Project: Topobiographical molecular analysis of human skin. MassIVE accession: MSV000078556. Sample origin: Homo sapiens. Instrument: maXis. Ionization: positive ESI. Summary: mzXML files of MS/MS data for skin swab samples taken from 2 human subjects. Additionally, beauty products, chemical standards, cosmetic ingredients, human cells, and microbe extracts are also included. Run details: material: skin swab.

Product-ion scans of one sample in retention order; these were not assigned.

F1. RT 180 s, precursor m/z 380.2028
MZ | norm. int.
248.1398 | 999
249.1425 | 230
150.0701 | 185
149.0553 | 176
121.0613 | 94
189.1153 | 82
251.0927 | 77
355.2018 | 70
365.8929 | 70
208.0960 | 66
234.0336 | 63
234.1279 | 61
160.0217 | 59
218.0821 | 59
230.1253 | 59
273.0781 | 59
211.0866 | 56
361.1318 | 56
107.0468 | 54
157.0254 | 54
182.0682 | 54
205.0186 | 54
185.1394 | 52
219.1522 | 52
269.0468 | 52
285.1381 | 52
177.1257 | 49
183.0003 | 49
186.0007 | 49
212.1712 | 49
241.1062 | 49
248.2089 | 49
250.0793 | 49
335.1026 | 49
98.9746 | 47
133.0674 | 47

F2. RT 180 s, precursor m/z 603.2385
MZ | norm. int.
415.1624 | 999
227.0588 | 380
205.0851 | 284
265.1060 | 284
263.0778 | 230
245.0703 | 220
401.1617 | 201
365.1276 | 179
209.0503 | 176
235.0945 | 176
331.1197 | 169
173.0577 | 166
416.1698 | 166
167.0675 | 147
267.1132 | 137
217.0840 | 134
197.0794 | 131
181.0475 | 124
519.6786 | 121
229.0599 | 118
266.1109 | 115
291.1188 | 115
431.1239 | 115
600.1979 | 115
265.1376 | 109
115.0681 | 102
133.1040 | 93
235.1420 | 93
356.1917 | 89
386.1432 | 89
540.6721 | 89
107.0508 | 86
203.1014 | 86
267.1636 | 86
270.1520 | 86
206.9961 | 83

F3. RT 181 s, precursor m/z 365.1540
MZ | norm. int.
363.1782 | 999
236.1408 | 926
232.0849 | 755
247.1169 | 707
226.0965 | 682
363.2059 | 682
211.1299 | 658
243.1022 | 658
174.1247 | 633
345.1012 | 633
317.0633 | 609
203.0674 | 585
328.1989 | 585
362.1942 | 585
115.0553 | 560
233.1584 | 560
265.1558 | 560
299.0931 | 560
245.0789 | 536
362.6863 | 536
264.0853 | 512
313.2056 | 512
134.0623 | 487
159.1151 | 487
267.1604 | 487
289.2318 | 487
317.0952 | 487
97.0672 | 463
171.0972 | 463

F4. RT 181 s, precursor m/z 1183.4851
MZ | norm. int.
603.2061 | 999
604.2085 | 302
605.2085 | 129
441.1510 | 71
599.2573 | 41

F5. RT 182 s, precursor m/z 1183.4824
MZ | norm. int.
603.2053 | 999
604.2061 | 641
605.2133 | 161
440.1432 | 123
180.0804 | 91
628.2194 | 91
217.0938 | 84
265.1040 | 81
354.2095 | 81
807.2629 | 81
1125.6934 | 81
189.1292 | 77
323.1281 | 77
598.2578 | 77
235.1023 | 74
248.1400 | 74
315.0345 | 74
499.1364 | 74
559.3083 | 74
663.1566 | 74
891.3141 | 74
185.0420 | 70
195.1063 | 70
205.0900 | 70
206.0903 | 70
211.1675 | 70
459.1414 | 70
572.1852 | 70
823.2253 | 70
309.1014 | 67
311.0644 | 67
369.1174 | 67
399.0517 | 67
479.2348 | 67
681.1353 | 67
605.2881 | 60

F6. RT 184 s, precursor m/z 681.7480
MZ | norm. int.
365.1364 | 999
337.1043 | 472
366.1391 | 332
143.1196 | 272
307.1522 | 242
338.1063 | 214
390.2351 | 149
186.1253 | 130
308.1585 | 99
637.2916 | 93
204.1301 | 88
395.1966 | 88
677.3681 | 88
137.0577 | 86
339.1088 | 80
498.3593 | 78
229.1214 | 73
303.1965 | 71
337.1583 | 71
385.7214 | 69
405.7006 | 67
526.2515 | 67
676.2095 | 67
413.1713 | 65
285.1582 | 63
645.5546 | 63
299.2112 | 60
484.8024 | 58
144.1223 | 56
526.3421 | 56
211.0981 | 54
228.1370 | 54
341.1714 | 54
485.8251 | 54
620.8392 | 54
281.0402 | 52

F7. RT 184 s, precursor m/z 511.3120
MZ | norm. int.
129.1021 | 999
143.1212 | 913
130.0874 | 861
147.1158 | 810
265.1416 | 810
204.1365 | 792
343.1058 | 741
171.1128 | 672
229.1214 | 620
144.1165 | 603
390.2377 | 603
509.2458 | 603
210.1315 | 568
507.8312 | 568
380.2314 | 534
395.2486 | 517
344.1208 | 500
365.1266 | 482
383.1913 | 482
471.2855 | 482
313.2126 | 465
323.1460 | 448
482.9633 | 448
507.0268 | 448
99.0082 | 431
163.0826 | 431
301.1226 | 431
316.6838 | 431
508.9519 | 431
374.1964 | 413
423.2710 | 413
438.7260 | 413
449.2644 | 413
472.1492 | 413

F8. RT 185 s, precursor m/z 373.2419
MZ | norm. int.
211.1694 | 999
193.1593 | 277
135.1172 | 274
109.1015 | 136
212.1727 | 134
119.0839 | 86
175.1478 | 78
149.1319 | 71
194.1608 | 66
95.0858 | 56
123.0812 | 52
205.0478 | 45
177.0555 | 44
357.1366 | 44
109.0625 | 43
165.1615 | 43
177.1112 | 43
219.0682 | 43
137.0965 | 41

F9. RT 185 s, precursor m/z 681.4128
MZ | norm. int.
365.1353 | 999
337.1055 | 742
366.1405 | 291
338.1050 | 128
307.1519 | 87
517.1343 | 87
365.1881 | 65
341.1661 | 60
337.1636 | 54
525.3092 | 54
339.1779 | 52
366.1887 | 49
217.1083 | 46
324.1008 | 46
317.1729 | 44
591.8259 | 44
239.1712 | 43
308.1572 | 41
395.2038 | 41
655.6869 | 41
676.6126 | 41

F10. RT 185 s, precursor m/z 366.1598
MZ | norm. int.
133.0879 | 999
265.1213 | 780
244.1068 | 707
185.1274 | 634
191.1057 | 585
266.0889 | 585
329.1890 | 585
119.0518 | 561
251.1304 | 561
306.2634 | 561
324.1044 | 561
329.9795 | 561
330.0842 | 561
138.0346 | 536
333.8552 | 536
135.0840 | 512
153.0520 | 512
156.1197 | 512
269.1724 | 512
309.1756 | 512
351.2259 | 512
165.1245 | 487
195.0146 | 487
261.0150 | 487
268.1979 | 487
281.0934 | 487
290.1148 | 487
345.6663 | 487
347.2132 | 487
349.1667 | 487
126.9850 | 463
139.1253 | 463
165.0887 | 463
243.0944 | 439
333.2108 | 439
233.1133 | 390

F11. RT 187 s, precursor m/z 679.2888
MZ | norm. int.
365.1364 | 999
337.1049 | 501
366.1374 | 282
338.1054 | 118
351.1736 | 67
263.0941 | 53
307.1965 | 53
402.1480 | 53
424.1342 | 53
95.0601 | 51
111.0787 | 51
259.1552 | 51
297.1293 | 51
249.1492 | 49
276.0791 | 49
328.6985 | 49
338.1702 | 49
353.1884 | 49
620.8851 | 49
134.0806 | 47
431.1762 | 47
661.6721 | 47
113.0720 | 45
266.0824 | 45
335.2151 | 45
357.1285 | 45
433.1595 | 45
441.0548 | 45
472.6847 | 45
582.5370 | 45
159.0974 | 43
181.0500 | 43
206.1444 | 43
311.0681 | 43
351.2183 | 43
361.0975 | 43

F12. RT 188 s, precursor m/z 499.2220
MZ | norm. int.
337.1066 | 999
497.2863 | 655
193.0802 | 624
139.0398 | 500
200.0835 | 468
445.5380 | 452
209.0822 | 437
149.0228 | 406
237.1460 | 390
321.1794 | 390
340.1950 | 374
434.0636 | 374
199.0948 | 359
410.0488 | 359
415.1779 | 359
464.7045 | 359
107.0491 | 343
159.1124 | 343
201.0070 | 343
207.9553 | 343
482.1527 | 343
497.6845 | 343
285.0874 | 328
339.9237 | 328
367.2438 | 328
483.1027 | 328
496.6921 | 328
497.1878 | 328
178.0874 | 312
197.0829 | 312
225.1407 | 312
267.0951 | 312
338.1140 | 312
341.1895 | 312
356.1125 | 312
373.1771 | 312

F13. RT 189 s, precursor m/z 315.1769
MZ | norm. int.
107.0492 | 999
149.0595 | 792
133.0648 | 619
105.0332 | 199
191.1078 | 195
150.0604 | 132
134.0677 | 111
177.0925 | 86
105.0696 | 82
185.0973 | 81
295.1320 | 75
151.0644 | 65
121.0650 | 62
297.1434 | 58
298.1549 | 55
108.0553 | 50
147.0850 | 50
151.1174 | 46
152.0451 | 45
172.0946 | 43
183.1534 | 43
223.1255 | 43
144.0554 | 41
203.1041 | 41
207.1361 | 41
286.9233 | 41

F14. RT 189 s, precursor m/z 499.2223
MZ | norm. int.
496.6884 | 999
497.6890 | 793
173.1054 | 517
230.0557 | 500
355.0965 | 465
327.1143 | 448
339.1287 | 448
465.2961 | 431
107.0477 | 413
139.1088 | 413
371.8954 | 413
441.1424 | 413
496.3105 | 413
145.0139 | 396
187.0812 | 396
181.0848 | 379
229.0536 | 379
165.0963 | 362
193.0844 | 362
194.0840 | 362
207.0245 | 362
258.0883 | 362
461.2619 | 362
495.5312 | 362
496.1804 | 362
105.0789 | 345
137.0250 | 345
151.0416 | 345
185.0822 | 345
205.0326 | 345
249.1492 | 345
280.1907 | 345
297.1156 | 345
327.1898 | 345
397.1320 | 345
481.1033 | 345

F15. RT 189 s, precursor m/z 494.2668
MZ | norm. int.
107.0493 | 999
297.1497 | 817
315.1574 | 598
133.0653 | 351
108.0537 | 211
283.1513 | 183
151.0397 | 147
316.1609 | 129
105.0695 | 122
165.0925 | 122
177.0891 | 115
295.0821 | 111
313.0894 | 111
191.1077 | 107
149.0614 | 104
98.9864 | 97
349.1236 | 97
132.0552 | 93
167.0693 | 93
464.2289 | 90
162.0627 | 86
163.0361 | 86
211.0719 | 86
337.1089 | 86
410.1213 | 86
277.1042 | 82
298.1625 | 82
317.1600 | 82
325.2076 | 82
415.1577 | 82
457.2811 | 82
479.1777 | 82
255.0936 | 79
318.1721 | 79
396.0788 | 79
442.2455 | 79

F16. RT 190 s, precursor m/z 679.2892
MZ | norm. int.
365.1360 | 999
337.1044 | 684
366.1395 | 396
338.1019 | 134
367.2101 | 101
676.3050 | 88
337.2019 | 86
367.1562 | 83
335.1849 | 81
177.0912 | 78
632.6568 | 78
365.2034 | 71
511.1472 | 71
565.1440 | 71
301.1353 | 68
395.1929 | 68
642.4158 | 68
252.1048 | 66
333.0708 | 66
406.1529 | 66
336.1331 | 63
361.1579 | 63
594.2222 | 63
338.2103 | 61
444.5062 | 61
240.9979 | 58
263.0909 | 58
284.1483 | 58
288.9915 | 58
335.1496 | 58
352.1727 | 58
501.1992 | 58
551.1655 | 58
152.1407 | 55
177.0647 | 55
181.0616 | 55

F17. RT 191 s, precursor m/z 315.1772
MZ | norm. int.
149.0599 | 999
133.0650 | 409
107.0490 | 399
150.0632 | 272
105.0343 | 249
105.0689 | 201
189.1674 | 117
103.0517 | 109
237.0931 | 109
298.2137 | 102
134.0664 | 94
252.2058 | 92
297.1430 | 92
177.0950 | 89
191.1037 | 86
299.1499 | 84
295.1330 | 79
130.0480 | 74
253.1476 | 71
277.2095 | 69
98.9746 | 64
214.1304 | 64
261.1049 | 64
277.1472 | 64
290.0910 | 64
281.1267 | 61
120.9990 | 58
151.1101 | 58
152.0500 | 58
171.0997 | 58
135.1186 | 56
161.1301 | 56
285.0707 | 56
313.1315 | 56
104.0583 | 53
141.0998 | 53

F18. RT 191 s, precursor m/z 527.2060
MZ | norm. int.
181.0491 | 999
185.0804 | 273
343.1024 | 243
182.0531 | 205
153.0537 | 167
199.0591 | 153
154.0621 | 136
207.0966 | 90
325.0926 | 88
127.0370 | 82
326.0946 | 55
151.0444 | 54
233.0720 | 45
317.1091 | 45
155.0707 | 42
125.0597 | 41
140.0466 | 41

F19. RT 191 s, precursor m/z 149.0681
MZ | norm. int.
105.0335 | 999
106.0373 | 82
116.0533 | 44
132.0052 | 44

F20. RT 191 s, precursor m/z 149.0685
MZ | norm. int.
105.0335 | 999
106.0382 | 78

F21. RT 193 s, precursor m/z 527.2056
MZ | norm. int.
181.0506 | 999
185.0818 | 236
343.1024 | 190
153.0551 | 170
325.0945 | 139
182.0515 | 93
199.0589 | 87
154.0617 | 84
125.0609 | 83
241.0732 | 67
138.0340 | 65
140.0486 | 54
275.0984 | 44
111.0417 | 43
155.0683 | 40
344.1066 | 40

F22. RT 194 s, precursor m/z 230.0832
MZ | norm. int.
149.0605 | 999
211.0959 | 469
105.0340 | 412
212.0981 | 102
150.0628 | 94
197.0124 | 81
106.0372 | 73
179.0013 | 51
151.0648 | 46

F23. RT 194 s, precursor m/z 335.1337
MZ | norm. int.
150.0622 | 999
149.0585 | 943
230.0701 | 680
333.1672 | 652
335.1343 | 486
105.0347 | 458
270.1584 | 402
295.0414 | 402
232.0726 | 389
231.0693 | 375
279.1135 | 375
219.0696 | 361
240.0667 | 333
273.1633 | 333
316.2246 | 333
317.1622 | 333
233.0732 | 319
161.9919 | 305
298.2099 | 305
333.0955 | 305
160.9898 | 291
204.9472 | 291
280.1641 | 291
285.2856 | 291
317.0383 | 291
271.0447 | 278
313.1984 | 278
199.0921 | 264
285.0775 | 264
299.1720 | 264
308.1905 | 264
333.1355 | 264
316.1311 | 250

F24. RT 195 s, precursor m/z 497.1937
MZ | norm. int.
151.0395 | 999
185.0796 | 419
313.0890 | 236
169.0496 | 182
152.0460 | 141
337.1079 | 122
153.0529 | 112
125.0585 | 86
154.0611 | 84
297.1490 | 84
314.0970 | 81
295.0753 | 76
276.0858 | 68
495.2645 | 60
289.1386 | 58
233.0797 | 53
108.0228 | 46
217.0475 | 43
285.1882 | 43
389.1140 | 43
229.0898 | 41
247.0913 | 41
320.1612 | 41

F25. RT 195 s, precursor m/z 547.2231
MZ | norm. int.
337.1051 | 999
233.0816 | 132
545.4949 | 124
338.1044 | 120
157.1049 | 116
136.0817 | 112
355.1640 | 108
364.1680 | 101
353.1622 | 93
131.0521 | 89
249.1599 | 89
256.0917 | 89
335.1569 | 89
337.7169 | 89
340.1254 | 89
421.1137 | 89
516.1535 | 89
303.1157 | 85
379.1231 | 85
500.9901 | 85
145.0618 | 81
210.9940 | 81
215.1090 | 81
280.1574 | 81
339.1173 | 81
339.1764 | 81
519.0575 | 81
545.3557 | 81
235.0595 | 77
318.0515 | 77
526.9873 | 77
530.5121 | 77
253.9803 | 74
305.0745 | 74
313.9764 | 74
328.2336 | 74

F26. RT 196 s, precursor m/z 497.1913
MZ | norm. int.
151.0383 | 999
313.0930 | 341
169.0505 | 314
153.0535 | 241
295.0784 | 205
185.0803 | 154
289.1469 | 115
145.0474 | 106
495.2957 | 103
311.1573 | 97
152.0421 | 85
388.1144 | 85
170.0544 | 81
397.6512 | 81
213.0697 | 75
229.0717 | 75
336.0455 | 75
211.0604 | 72
279.1433 | 72
371.1749 | 72
125.0566 | 69
198.0638 | 69
325.1323 | 69
332.1317 | 69
338.1052 | 69
184.0775 | 66
242.1598 | 66
257.1491 | 66
268.0936 | 66
337.1037 | 66
126.0668 | 63
148.0559 | 63
177.1150 | 63
234.0759 | 63
275.0889 | 63
285.1009 | 63

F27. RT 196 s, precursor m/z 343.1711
MZ | norm. int.
163.0751 | 999
105.0332 | 450
164.0757 | 144
209.1123 | 79
227.1259 | 69
127.0723 | 58
311.1818 | 56
341.2054 | 56
111.0473 | 54
181.0420 | 54
243.1384 | 54
255.1761 | 54
261.0181 | 54
334.6874 | 54
168.0756 | 51
207.1075 | 51
277.1802 | 51
291.1654 | 51
105.0687 | 49
111.0054 | 49
165.0631 | 49
181.1222 | 49
207.1389 | 49
223.1344 | 49
298.1068 | 49
311.0977 | 49
106.0369 | 47
198.0330 | 47
238.0961 | 47
251.1634 | 47
296.2286 | 45
165.0887 | 43
183.0969 | 43
184.0937 | 43
202.9482 | 43
291.2027 | 43

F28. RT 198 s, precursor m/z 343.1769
MZ | norm. int.
163.0756 | 999
105.0348 | 287
106.0374 | 123
164.0778 | 107
309.1075 | 58
248.1209 | 46
252.1363 | 46
263.0908 | 46
309.1754 | 45
247.0635 | 43
156.0799 | 42
182.1270 | 40

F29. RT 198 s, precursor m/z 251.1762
MZ | norm. int.
249.1524 | 999
216.0636 | 588
198.1646 | 568
235.1235 | 529
109.0409 | 509
137.0995 | 490
185.0310 | 470
91.0518 | 451
158.0733 | 451
171.0685 | 451
247.0417 | 451
96.0474 | 431
96.9732 | 431
191.0781 | 431
234.1398 | 431
182.0680 | 411
187.1030 | 411
220.0860 | 411
229.0945 | 411
244.1813 | 411
135.0839 | 392
157.1099 | 392
197.0076 | 392
211.1384 | 392
224.1931 | 392
233.0824 | 392
235.0381 | 392
247.0885 | 392
172.0737 | 372
191.1084 | 372
193.0399 | 372
203.0729 | 372
213.1714 | 372
217.1229 | 372
231.0953 | 372
249.1162 | 372

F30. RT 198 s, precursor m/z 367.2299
MZ | norm. int.
365.1357 | 999
309.1666 | 109
365.1901 | 93
251.1258 | 71
243.0994 | 54
349.1903 | 49
161.0582 | 44
265.1382 | 43

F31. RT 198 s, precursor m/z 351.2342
MZ | norm. int.
349.2024 | 999
349.1623 | 791
189.1318 | 659
282.0675 | 565
255.2016 | 547
199.0247 | 509
254.0817 | 509
266.0305 | 490
336.1841 | 490
125.0966 | 471
195.0506 | 471
264.0980 | 471
325.1396 | 471
112.0868 | 452
195.1034 | 452
212.0668 | 452
286.1493 | 433
321.1180 | 433
169.0953 | 415
228.1398 | 415
269.1495 | 415
123.0802 | 396
125.0610 | 396
137.0646 | 396
189.0936 | 396
202.0825 | 396
209.0434 | 396
249.0551 | 396
249.0865 | 396
306.0998 | 396
121.0362 | 377
121.0953 | 377
128.0717 | 377
162.1235 | 377
219.0990 | 377
295.1465 | 377

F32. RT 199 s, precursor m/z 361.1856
MZ | norm. int.
163.0756 | 999
105.0337 | 461
309.2090 | 116
232.0847 | 105
164.0786 | 99
181.0869 | 99
175.0729 | 91
161.1377 | 85
304.1168 | 82
343.1530 | 76
161.0948 | 74
162.8686 | 74
166.0839 | 74
138.0603 | 71
288.1404 | 71
91.0518 | 68
152.0610 | 68
221.1195 | 68
273.0483 | 68
125.0944 | 65
167.1104 | 65
167.1438 | 65
173.1342 | 65
185.1365 | 65
209.1497 | 65
210.0968 | 65
218.0746 | 65
252.2058 | 65
267.1602 | 65
315.0715 | 65
343.2102 | 65
121.0669 | 62
162.1032 | 62
183.0836 | 62
213.0524 | 62
215.0653 | 62

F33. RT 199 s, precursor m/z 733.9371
MZ | norm. int.
390.2282 | 999
349.2027 | 944
461.2386 | 926
365.1886 | 908
461.7467 | 890
337.1958 | 835
434.2238 | 835
562.2727 | 817
540.7916 | 726
619.3226 | 708
668.8618 | 672
609.8149 | 654
645.8460 | 654
730.8915 | 654
553.2681 | 635
656.0891 | 599
731.2571 | 581
183.1035 | 563
357.2204 | 563
389.1964 | 563
455.2253 | 563
579.2889 | 563
707.3925 | 563
229.1139 | 545
413.2438 | 545
603.3188 | 545
640.6484 | 545
668.3375 | 545
387.2277 | 526
447.2184 | 526
627.6013 | 526
505.1820 | 508
530.2925 | 508
480.2226 | 490
122.0818 | 472
151.1159 | 472

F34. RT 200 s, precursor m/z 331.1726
MZ | norm. int.
149.0601 | 999
137.0592 | 490
105.0332 | 278
287.1306 | 228
255.1035 | 223
313.1452 | 213
165.0693 | 156
151.0743 | 153
253.0848 | 140
191.0892 | 117
189.0892 | 104
295.1847 | 104
150.0626 | 99
167.0858 | 96
288.1353 | 96
166.0814 | 91
194.0717 | 86
154.0755 | 83
152.0613 | 80
206.0645 | 73
207.1018 | 73
227.1044 | 73
238.0547 | 73
125.0655 | 70
143.1096 | 70
277.1762 | 70
121.0690 | 67
164.0863 | 67
253.1343 | 67
91.0518 | 65
231.1407 | 65
256.1031 | 65
106.0370 | 62
249.0804 | 62
128.0627 | 60
163.0758 | 60

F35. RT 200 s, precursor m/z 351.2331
MZ | norm. int.
349.1711 | 999
233.0702 | 468
333.1935 | 422
101.0603 | 390
293.1399 | 390
135.0793 | 375
209.0750 | 375
235.0917 | 375
237.0849 | 375
261.1467 | 375
290.0606 | 375
223.0870 | 343
329.0916 | 343
151.0954 | 328
195.1201 | 328
232.1029 | 328
301.1113 | 328
322.0995 | 328
161.0620 | 312
221.1580 | 312
271.0741 | 312
279.1866 | 312
331.1884 | 312
123.0437 | 297
205.0924 | 297
216.1221 | 297
265.1427 | 297
290.9993 | 297
295.0971 | 297
334.1568 | 297

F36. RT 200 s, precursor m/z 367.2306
MZ | norm. int.
365.1363 | 999
365.1942 | 153
251.1255 | 98
309.1699 | 46

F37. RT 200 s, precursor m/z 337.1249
MZ | norm. int.
335.1805 | 999
221.0752 | 245
285.1883 | 169
222.9890 | 163
208.0328 | 158
111.0829 | 152
275.2704 | 152
301.1818 | 152
153.0938 | 146
143.0858 | 140
173.1238 | 140
107.0837 | 134
259.1873 | 134
335.1082 | 134
160.9939 | 128
208.0041 | 128
235.0961 | 128
261.1082 | 128
174.1377 | 123
245.1485 | 123
263.0799 | 123
291.1927 | 123
105.0728 | 117
156.1420 | 111
260.0138 | 111
279.1119 | 111
319.0949 | 111
321.1687 | 111
283.1873 | 82

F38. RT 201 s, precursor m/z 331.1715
MZ | norm. int.
149.0596 | 999
213.1131 | 218
150.0628 | 196
277.1807 | 165
151.0704 | 148
255.1042 | 145
295.1912 | 126
191.0541 | 104
278.1821 | 95
105.0328 | 92
285.1106 | 78
203.0673 | 73
253.1192 | 73
281.0865 | 70
329.1709 | 70
161.1453 | 67
195.0785 | 67
289.1416 | 67
95.0523 | 64
100.9944 | 64
126.0926 | 64
137.0250 | 64
137.0577 | 64
156.0526 | 64
226.0486 | 64
296.2014 | 64
169.0648 | 62
173.0872 | 62
233.0945 | 62
259.1642 | 62
279.0604 | 62
302.1576 | 62
106.0371 | 59
107.0858 | 59
155.1053 | 59
168.1530 | 59

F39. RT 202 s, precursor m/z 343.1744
MZ | norm. int.
163.0764 | 999
105.0324 | 423
164.0777 | 209
221.0960 | 74
244.0665 | 74
143.1112 | 67
121.0341 | 65
230.0435 | 61
195.0424 | 59
329.0988 | 59
99.0408 | 56
301.2080 | 56
331.2050 | 56
185.0582 | 54
311.2245 | 54
329.1458 | 54
330.1493 | 54
323.2281 | 52
95.0465 | 50
115.0531 | 50
157.1349 | 50
176.1163 | 50
216.0725 | 50
301.1424 | 50
181.1304 | 47
193.1588 | 47
205.1266 | 47
246.1956 | 47
305.1719 | 47
341.1529 | 47
86.9556 | 45
106.0346 | 45
137.0972 | 45
207.0933 | 45
226.1278 | 45
287.0717 | 45

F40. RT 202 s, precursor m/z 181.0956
MZ | norm. int.
105.0343 | 999
163.0743 | 203
123.0433 | 165
135.0840 | 127
129.0320 | 110
179.0386 | 106
113.0593 | 102
161.0570 | 102
123.0835 | 97
155.0410 | 97
106.0387 | 93
113.9627 | 93
128.0515 | 93
123.1210 | 89
141.0526 | 85
146.1246 | 85
113.0319 | 80
147.0779 | 80
147.0467 | 55
